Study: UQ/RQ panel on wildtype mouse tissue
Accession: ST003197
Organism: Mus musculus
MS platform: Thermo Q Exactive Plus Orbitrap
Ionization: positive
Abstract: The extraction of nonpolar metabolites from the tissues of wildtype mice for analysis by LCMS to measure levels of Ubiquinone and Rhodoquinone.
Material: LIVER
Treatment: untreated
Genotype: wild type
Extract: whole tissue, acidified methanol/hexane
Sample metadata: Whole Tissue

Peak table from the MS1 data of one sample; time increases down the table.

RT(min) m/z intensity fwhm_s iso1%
0.47 701.409 2.5e4 3 42
0.47 692.525 2.4e4 4 -
0.47 902.583 2.3e4 9 62
0.47 672.521 1.7e4 3 -
0.48 792.311 3.5e4 5 -
0.48 762.522 2.9e4 4 -
0.48 634.452 2.7e4 3 40
0.48 727.559 2.2e4 1 -
0.48 706.535 1.8e4 3 -
0.48 844.526 1.7e4 3 -
0.48 758.276 1.6e4 5 -
0.48 802.531 1.5e4 3 -
0.48 838.550 3.5e4 8 -
0.48 620.438 3.4e4 4 -
0.48 739.516 2.3e4 4 -
0.48 917.569 2.0e4 1 -
0.48 644.495 1.8e4 4 -
0.48 886.547 1.7e4 7 -
0.48 782.273 1.7e4 4 -
0.48 774.550 3.2e4 4 -
0.48 890.563 1.6e4 4 -
0.48 817.466 1.6e4 3 -
0.48 642.514 1.5e4 3 -
0.48 798.586 1.6e4 2 -
0.49 600.507 2.5e4 5 -
0.49 608.386 1.7e4 2 -
0.49 867.517 1.5e4 4 -
0.49 876.549 3.0e4 17 -
0.49 882.496 2.7e4 5 -
0.50 883.513 1.9e4 4 -
0.50 902.579 2.3e4 4 -
0.50 876.553 2.5e4 1 -
0.50 860.527 2.1e4 4 -
0.50 866.518 1.6e4 2 -
0.50 774.561 1.5e4 1 -
0.51 858.491 2.0e4 3 -
0.51 855.569 1.8e4 3 -
0.51 846.475 1.8e4 2 66
0.52 942.488 1.5e4 4 65
0.52 630.550 1.9e4 3 -
0.52 600.511 1.9e4 3 -
0.52 840.549 1.5e4 2 -
0.52 831.555 2.0e4 2 -
0.53 876.554 2.7e4 2 -
0.53 811.588 1.6e4 2 -
0.54 759.221 1.5e4 3 -
0.60 858.491 2.1e4 1 -
0.61 885.545 1.6e4 4 -
0.62 738.514 2.3e4 18 -
0.62 860.524 1.9e4 29 -
0.62 931.530 1.7e4 6 -
0.63 876.540 2.7e4 3 -
0.63 858.496 2.4e4 5 -
0.63 788.512 1.8e4 2 -
0.63 831.540 1.8e4 5 -
0.63 753.556 1.7e4 15 -
0.63 703.569 1.6e4 32 -
0.63 725.532 2.4e4 8 -
0.64 858.484 2.0e4 2 -
0.64 820.586 3.4e4 8 41
0.64 830.557 3.0e4 4 -
0.64 834.609 3.5e4 21 -
0.65 778.547 3.8e4 31 39
0.65 797.588 2.7e4 8 -
0.65 908.519 1.7e4 6 -
0.65 882.500 2.3e4 9 -
0.65 755.544 3.1e4 28 -
0.65 885.551 2.1e4 4 -
0.65 792.311 1.5e4 6 -
0.65 747.576 2.8e4 34 -
0.65 748.528 2.1e4 6 -
0.66 889.576 3.7e4 157 -
0.66 876.540 2.8e4 3 -
0.66 752.555 3.9e4 16 -
0.66 902.586 2.1e4 3 49
0.66 792.251 1.8e4 6 -
0.66 616.463 2.9e4 2 35
0.66 788.620 1.9e4 4 -
0.66 773.588 1.5e4 9 -
0.67 653.542 2.2e4 14 39
0.67 731.536 2.0e4 4 -
0.67 842.525 1.6e4 9 -
0.67 779.551 1.6e4 38 -
0.67 892.487 1.6e4 8 58
0.68 726.542 2.6e4 47 -
0.68 830.535 2.5e4 1 -
0.68 792.859 1.6e4 5 -
0.68 734.563 3.3e4 120 -
0.68 838.549 2.6e4 9 33
0.69 700.530 1.6e4 9 -
0.69 858.488 2.6e4 3 -
0.69 852.512 1.8e4 2 -
0.69 674.505 1.7e4 2 -
0.70 890.572 1.7e4 3 -
0.70 846.480 1.5e4 8 -
0.70 811.587 1.9e4 3 -
0.70 882.510 1.9e4 1 -
0.72 876.546 3.3e4 14 -
0.72 878.575 1.7e4 6 -
0.73 902.583 2.6e4 8 -
0.73 600.501 1.6e4 9 -
0.74 877.550 1.6e4 6 -
0.74 838.554 1.8e4 2 -
0.75 926.517 2.0e4 14 -
0.76 844.523 3.0e4 3 66
0.76 833.441 2.9e4 3 42
0.76 701.411 1.7e4 2 -
0.77 797.540 2.4e4 2 -
0.77 788.512 1.9e4 16 -
0.78 855.568 1.8e4 24 -
0.79 731.535 1.7e4 1 -
0.79 811.587 1.7e4 9 -
0.80 856.514 1.8e4 4 -
0.82 830.563 3.7e4 4 -
0.82 748.541 1.6e4 3 -
0.82 911.546 1.8e4 1 -
0.83 830.552 3.7e4 3 -
0.83 829.554 2.7e4 26 -
0.83 892.483 1.9e4 3 -
0.83 882.487 1.6e4 1 -
0.85 653.544 2.4e4 48 -
0.85 882.502 1.9e4 6 -
0.85 792.250 1.6e4 8 -
0.85 831.553 1.8e4 3 -
0.87 768.847 2.2e4 4 -
0.88 830.551 3.3e4 2 -
0.88 883.514 1.5e4 6 -
0.89 688.580 1.8e4 1 55
0.89 788.619 1.9e4 15 -
0.89 882.503 1.7e4 3 -
0.89 692.522 1.6e4 39 -
0.89 842.534 1.6e4 2 -
0.90 738.517 1.9e4 5 55
0.91 856.525 2.1e4 6 -
0.91 831.559 1.7e4 2 -
0.92 908.502 1.6e4 1 -
0.92 797.589 2.4e4 12 -
0.94 842.519 2.2e4 9 36
0.94 892.488 1.6e4 12 -
0.95 831.550 1.9e4 2 -
0.95 820.586 3.7e4 126 -
0.95 876.539 2.4e4 3 -
0.95 748.537 1.6e4 3 -
0.96 902.574 1.7e4 13 -
0.96 621.439 1.9e4 3 -
0.98 830.566 3.8e4 1 -
0.99 738.516 1.8e4 2 -
1.00 831.559 2.0e4 4 -
1.01 860.528 1.7e4 2 70
1.01 884.522 1.8e4 14 -
1.02 842.516 1.6e4 2 -
1.03 688.521 1.8e4 5 37
1.03 834.611 3.5e4 5 -
1.03 842.524 1.7e4 2 -
1.03 885.548 2.1e4 21 -
1.04 831.557 2.2e4 1 -
1.04 788.618 2.1e4 10 -
1.04 738.521 1.8e4 14 -
1.05 885.544 2.4e4 10 -
1.05 859.519 2.5e4 1 -
1.05 644.495 2.1e4 6 50
1.05 902.579 1.6e4 3 -
1.06 856.521 2.2e4 7 -
1.06 822.478 1.5e4 9 -
1.06 882.502 1.6e4 6 -
1.07 856.515 2.2e4 2 -
1.07 834.590 3.0e4 1 -
1.07 882.484 1.6e4 1 -
1.08 884.533 1.5e4 1 -
1.09 854.574 3.1e4 44 -
1.10 842.524 1.8e4 1 -
1.11 884.524 1.9e4 5 -
1.11 831.566 2.1e4 6 -
1.11 840.551 1.6e4 2 50
1.12 834.590 2.7e4 2 -
1.13 778.549 2.6e4 11 -
1.14 822.458 1.9e4 3 -
1.15 876.546 1.7e4 1 -
1.15 855.567 1.7e4 17 -
1.16 658.509 1.7e4 3 41
1.17 842.512 2.1e4 11 -
1.17 858.495 3.4e4 22 -
1.17 747.573 2.1e4 1 -
1.18 834.592 2.3e4 1 -
1.18 868.477 3.1e4 72 -
1.18 831.562 1.9e4 2 -
1.19 788.638 2.6e4 6 -
1.19 858.500 3.1e4 3 -
1.20 884.521 1.6e4 2 -
1.20 856.522 2.6e4 15 -
1.20 614.484 1.7e4 5 42
1.21 876.531 1.8e4 11 -
1.21 831.571 2.0e4 2 -
1.21 884.530 1.8e4 3 -
1.21 788.618 1.7e4 2 -
1.23 853.515 2.3e4 21 -
1.23 822.479 1.8e4 7 -
1.23 769.266 1.9e4 4 -
1.23 885.545 2.4e4 17 -
1.23 831.563 2.2e4 1 -
